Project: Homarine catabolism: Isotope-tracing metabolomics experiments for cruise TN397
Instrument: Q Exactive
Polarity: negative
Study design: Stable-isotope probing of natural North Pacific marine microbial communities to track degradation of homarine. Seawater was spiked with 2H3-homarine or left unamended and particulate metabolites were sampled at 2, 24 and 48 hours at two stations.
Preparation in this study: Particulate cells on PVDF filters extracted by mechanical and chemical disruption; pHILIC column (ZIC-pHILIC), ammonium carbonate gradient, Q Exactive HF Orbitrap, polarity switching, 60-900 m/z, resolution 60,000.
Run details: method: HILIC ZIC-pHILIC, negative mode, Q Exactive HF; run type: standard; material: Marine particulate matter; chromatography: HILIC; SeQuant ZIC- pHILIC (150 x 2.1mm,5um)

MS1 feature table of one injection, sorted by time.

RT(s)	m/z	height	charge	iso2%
750	179.057	8.5e4	-	-
750	177.041	6.8e4	-	-
750	170.047	4.4e4	-	-
750	239.106	4.4e4	-	-
750	93.019	4.2e4	-	-
751	174.088	5.0e5	1	-
751	268.052	5.0e4	-	-
751	141.055	4.6e4	-	-
752	218.068	4.6e4	-	-
752	114.055	4.5e4	-	-
752	170.996	4.4e4	-	-
752	269.044	4.2e4	-	-
753	244.059	2.4e5	-	-
753	97.065	5.5e4	-	-
753	157.012	4.9e4	-	-
754	267.048	4.3e5	-	-
754	169.051	6.9e4	-	-
754	307.029	4.3e4	-	-
755	61.001	4.7e5	-	-
755	243.100	5.3e4	-	-
755	141.001	5.3e4	-	-
755	83.032	5.1e4	-	-
755	147.056	4.9e4	-	-
755	227.070	4.2e4	-	-
755	182.058	1.7e5	-	-
755	116.034	6.0e4	-	-
755	93.000	4.7e4	-	-
755	135.970	4.7e4	-	-
755	124.059	4.1e4	-	-
756	78.958	1.2e5	-	-
757	61.005	7.4e4	-	-
757	83.993	4.8e4	-	-
758	134.046	2.1e5	-	-
758	88.039	1.2e5	-	-
758	61.027	7.5e4	-	-
759	172.010	8.4e4	-	-
760	122.035	5.8e5	-	-
760	123.055	5.0e5	-	-
760	119.024	1.9e5	-	-
760	180.077	6.4e4	-	-
760	211.074	6.0e4	-	-
760	237.090	5.7e4	-	-
760	125.071	5.6e4	-	-
760	66.017	5.2e4	-	-
760	135.038	4.7e4	-	-
760	80.024	4.7e4	-	-
760	181.073	4.5e4	-	-
760	139.062	4.3e4	-	-
761	61.017	5.1e5	-	-
761	115.006	5.3e4	-	-
762	118.004	4.5e4	-	-
762	226.073	4.2e4	-	-
762	224.094	4.1e4	-	-
762	215.094	4.1e4	-	-
765	122.054	4.1e4	-	-
767	134.046	4.8e5	-	-
767	93.020	5.5e4	-	-
768	239.017	4.5e5	-	-
768	271.105	1.7e5	-	-
768	61.010	6.1e4	-	-
770	123.067	4.1e4	-	-
771	135.038	4.7e4	-	-
772	86.024	4.2e5	-	-
774	131.043	5.1e4	-	-
774	191.975	4.7e4	-	-
775	90.009	5.0e5	-	-
775	148.062	8.5e4	-	-
775	176.082	6.9e4	-	-
775	205.073	6.8e4	-	-
775	199.062	5.4e4	-	-
776	95.060	7.4e4	-	-
776	147.056	5.9e4	-	-
776	108.032	5.1e4	-	-
776	229.085	4.7e4	-	-
777	204.089	8.9e4	-	-
777	115.029	8.0e4	-	-
777	155.036	6.8e4	-	-
777	135.019	6.8e4	-	-
777	123.030	5.6e4	-	-
777	137.054	5.4e4	-	-
777	141.030	4.7e4	-	-
778	196.063	8.5e4	-	-
778	192.972	7.1e4	-	-
778	213.073	4.9e4	-	-
778	210.059	4.7e4	-	-
778	112.014	5.5e4	-	-
778	141.001	4.4e4	-	-
779	61.001	5.9e5	-	-
779	112.039	9.1e4	-	-
779	214.990	7.8e4	-	-
780	61.115	2.9e5	-	-
780	172.976	1.9e5	-	-
780	143.107	1.1e5	-	-
780	61.037	7.9e4	-	-
780	108.044	5.5e4	-	-
781	141.066	6.8e4	-	-
781	117.346	6.1e4	-	-
782	139.000	8.4e4	-	-
782	227.070	7.9e4	-	-
782	176.046	6.8e4	-	-
783	156.999	4.1e5	-	-
783	121.040	2.5e5	-	-
783	107.037	9.3e4	-	-
783	96.044	8.8e4	-	-
783	176.083	8.7e4	-	-
783	788.933	8.0e4	-	-
783	215.074	7.4e4	-	-
783	788.897	7.1e4	-	-
783	126.019	7.1e4	-	-
783	116.692	7.0e4	-	-
783	172.051	5.4e4	-	-
784	95.024	5.2e5	-	-
784	61.004	1.1e5	-	-
784	71.013	1.1e5	-	-
784	213.089	1.0e5	-	-
784	61.027	1.0e5	-	-
784	83.993	7.5e4	-	-
784	213.073	7.2e4	-	-
784	80.024	6.9e4	-	-
785	76.990	3.3e5	-	-
785	74.024	3.3e5	-	-
785	93.028	6.5e4	-	-
786	205.160	6.2e4	-	-
786	162.030	5.6e4	-	-
787	130.040	5.9e5	-	-
787	122.035	5.9e5	-	-
787	90.009	5.8e5	-	-
787	93.008	4.5e5	-	-
787	94.029	2.0e5	-	-
787	160.062	1.5e5	-	-
787	61.036	1.2e5	-	-
787	117.045	7.3e4	-	-
787	242.105	4.6e4	-	-
787	203.057	4.3e4	-	-
789	116.034	6.3e4	-	-
789	61.010	5.8e4	-	-
790	132.039	6.0e4	-	-
790	210.059	5.0e4	-	-
791	114.055	6.6e4	-	-
791	176.046	5.4e4	-	-
791	194.906	5.3e4	-	-
792	117.928	4.2e4	-	-
793	184.994	7.0e4	-	-
794	139.062	4.6e4	-	-
794	96.019	4.3e4	-	-
794	131.044	4.1e4	-	-
795	61.010	4.9e4	-	-
796	105.045	5.7e5	-	-
796	116.928	2.2e5	-	-
796	119.035	7.1e4	-	-
796	158.055	5.0e4	-	-
796	172.070	4.1e4	-	-
798	208.950	4.3e4	-	-
799	256.947	4.3e4	-	-
800	230.105	5.0e4	-	-
800	93.019	4.7e4	-	-
801	229.084	4.2e4	-	-
804	150.959	4.1e4	-	-
805	61.036	7.3e4	-	-
805	149.035	4.4e4	-	-
805	165.041	4.5e4	-	-
805	68.024	4.3e4	-	-
806	105.045	5.7e5	-	-
808	61.005	8.0e4	-	-
808	66.017	6.2e4	-	-
808	131.043	4.2e4	-	-
809	61.001	3.9e5	-	-
809	135.970	4.7e4	-	-
809	100.998	4.3e4	-	-
812	291.109	3.6e5	-	-
812	156.942	4.8e4	-	-
813	192.972	9.1e4	-	-
813	213.073	5.2e4	-	-
813	208.950	4.4e4	-	-
817	71.013	1.9e5	-	-
817	96.019	4.9e4	-	-
817	185.046	4.6e4	-	-
817	182.047	4.1e4	-	-
817	203.057	4.1e4	-	-
818	96.976	1.1e5	-	-
818	141.001	5.1e4	-	-
819	108.032	5.0e4	-	-
819	83.032	4.4e4	-	-
819	103.003	4.2e4	-	-
820	119.024	2.5e5	-	-
820	135.067	1.7e5	-	-
820	179.057	1.1e5	-	-
820	165.041	7.1e4	-	-
820	80.024	5.7e4	-	-
820	219.089	5.4e4	-	-
820	187.073	5.0e4	-	-
820	93.019	4.7e4	-	-
820	224.094	4.1e4	-	-
821	61.027	9.0e4	-	-
821	102.055	6.4e4	-	-
821	150.959	4.2e4	-	-
822	61.017	2.6e5	-	-
823	61.017	5.5e5	-	-
823	124.051	4.8e5	-	-
823	259.023	3.4e5	-	-
